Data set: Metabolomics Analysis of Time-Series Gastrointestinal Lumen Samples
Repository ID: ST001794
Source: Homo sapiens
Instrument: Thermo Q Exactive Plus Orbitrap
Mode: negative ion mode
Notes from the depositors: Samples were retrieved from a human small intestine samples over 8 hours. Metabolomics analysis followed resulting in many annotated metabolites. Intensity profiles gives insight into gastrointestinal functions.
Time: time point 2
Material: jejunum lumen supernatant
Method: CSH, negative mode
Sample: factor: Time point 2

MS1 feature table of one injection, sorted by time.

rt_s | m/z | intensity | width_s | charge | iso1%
645 | 214.011 | 5.8e4 | 4 | - | -
645 | 215.080 | 6.1e4 | 2 | - | -
645 | 470.268 | 5.7e4 | 5 | - | -
646 | 212.103 | 1.5e5 | 10 | - | -
646 | 137.026 | 2.2e5 | 10 | - | -
646 | 181.008 | 2.2e5 | 3 | - | -
646 | 379.268 | 2.0e5 | 7 | - | -
646 | 158.970 | 7.9e4 | 13 | - | -
647 | 135.034 | 2.4e5 | 4 | - | -
647 | 240.945 | 2.1e5 | 10 | - | -
647 | 248.996 | 2.0e5 | 3 | - | -
647 | 486.899 | 1.5e5 | 3 | - | -
647 | 159.101 | 8.3e4 | 41 | - | -
647 | 160.972 | 8.1e4 | 10 | - | -
647 | 217.038 | 6.0e4 | 5 | - | -
647 | 215.081 | 5.8e4 | 4 | - | -
647 | 256.956 | 7.4e4 | 4 | - | -
647 | 455.249 | 7.2e4 | 12 | - | -
647 | 370.868 | 6.2e4 | 3 | - | -
648 | 176.982 | 1.8e5 | 6 | - | -
648 | 383.174 | 1.8e5 | 2 | - | -
648 | 497.001 | 1.4e5 | 3 | - | -
648 | 245.067 | 7.9e4 | 6 | - | -
648 | 619.461 | 7.0e4 | 5 | - | -
649 | 246.980 | 1.7e5 | 2 | - | -
649 | 198.974 | 7.6e4 | 4 | - | -
649 | 404.951 | 6.2e4 | 2 | - | -
649 | 211.223 | 1.2e5 | 5 | - | -
649 | 483.326 | 7.3e4 | 3 | - | -
650 | 220.995 | 1.4e5 | 14 | - | -
650 | 440.948 | 1.3e5 | 6 | - | -
650 | 199.169 | 7.7e4 | 6 | - | -
650 | 363.256 | 7.6e4 | 7 | - | -
650 | 215.081 | 6.7e4 | 3 | - | -
650 | 143.070 | 5.6e4 | 6 | - | -
650 | 262.926 | 1.8e5 | 2 | - | -
650 | 933.724 | 7.1e4 | 3 | - | -
650 | 255.153 | 6.0e4 | 4 | - | -
651 | 233.154 | 7.1e4 | 5 | - | -
651 | 172.097 | 6.2e4 | 8 | - | -
651 | 220.019 | 6.0e4 | 4 | - | -
652 | 212.099 | 1.6e5 | 3 | - | -
652 | 115.919 | 1.7e5 | 3 | - | -
652 | 494.968 | 6.9e4 | 7 | - | -
652 | 705.551 | 6.0e4 | 3 | - | -
652 | 304.211 | 6.3e4 | 4 | - | -
652 | 212.107 | 6.2e4 | 3 | - | -
653 | 409.243 | 1.3e5 | 2 | - | -
653 | 302.968 | 7.1e4 | 18 | - | -
653 | 363.256 | 5.7e4 | 4 | - | -
654 | 396.970 | 1.3e5 | 5 | - | -
654 | 454.953 | 1.2e5 | 7 | - | -
654 | 318.979 | 7.8e4 | 10 | - | -
654 | 330.914 | 7.8e4 | 4 | - | -
654 | 334.106 | 6.1e4 | 4 | - | -
655 | 141.047 | 2.5e5 | 9 | - | -
655 | 166.992 | 1.3e5 | 5 | - | -
655 | 300.911 | 1.3e5 | 10 | - | -
655 | 143.106 | 4.4e5 | 7 | - | -
655 | 412.917 | 1.9e5 | 4 | - | -
655 | 215.081 | 1.3e5 | 4 | - | -
655 | 132.055 | 7.4e4 | 5 | - | -
655 | 470.268 | 7.2e4 | 7 | - | -
655 | 158.970 | 7.0e4 | 5 | - | -
655 | 434.980 | 6.5e4 | 6 | - | -
655 | 382.955 | 5.7e4 | 7 | - | -
655 | 564.988 | 5.6e4 | 5 | - | -
656 | 226.054 | 1.3e5 | 8 | - | -
656 | 306.955 | 8.0e4 | 9 | - | -
656 | 418.912 | 6.6e4 | 3 | - | -
656 | 300.126 | 6.6e4 | 4 | - | -
656 | 337.235 | 6.6e4 | 11 | - | -
656 | 218.963 | 5.7e4 | 3 | - | -
656 | 135.034 | 2.5e5 | 3 | - | -
656 | 137.026 | 1.9e5 | 6 | - | -
656 | 412.966 | 1.8e5 | 10 | - | -
656 | 217.006 | 8.7e4 | 3 | - | -
656 | 359.997 | 7.9e4 | 10 | - | -
656 | 365.266 | 7.2e4 | 3 | - | -
657 | 819.639 | 1.1e5 | 3 | - | -
657 | 482.332 | 7.8e4 | 24 | - | -
657 | 211.226 | 3.2e5 | 10 | - | -
657 | 135.034 | 2.4e5 | 4 | - | -
657 | 213.019 | 1.7e5 | 18 | - | -
658 | 160.972 | 7.3e4 | 9 | - | -
658 | 156.943 | 5.5e4 | 8 | - | -
658 | 148.112 | 1.8e5 | 4 | - | -
658 | 394.262 | 6.9e4 | 7 | - | -
658 | 129.974 | 5.9e4 | 13 | - | -
659 | 212.100 | 1.7e5 | 3 | - | -
659 | 196.024 | 1.4e5 | 21 | - | -
659 | 314.968 | 5.6e4 | 8 | - | -
659 | 274.971 | 6.9e4 | 5 | - | -
659 | 198.974 | 6.4e4 | 3 | - | -
659 | 270.974 | 6.0e4 | 3 | - | -
659 | 246.980 | 6.9e4 | 3 | - | -
659 | 157.014 | 6.3e4 | 6 | - | -
660 | 336.963 | 2.4e5 | 28 | - | -
660 | 220.995 | 1.2e5 | 3 | - | -
660 | 388.958 | 6.5e4 | 7 | - | -
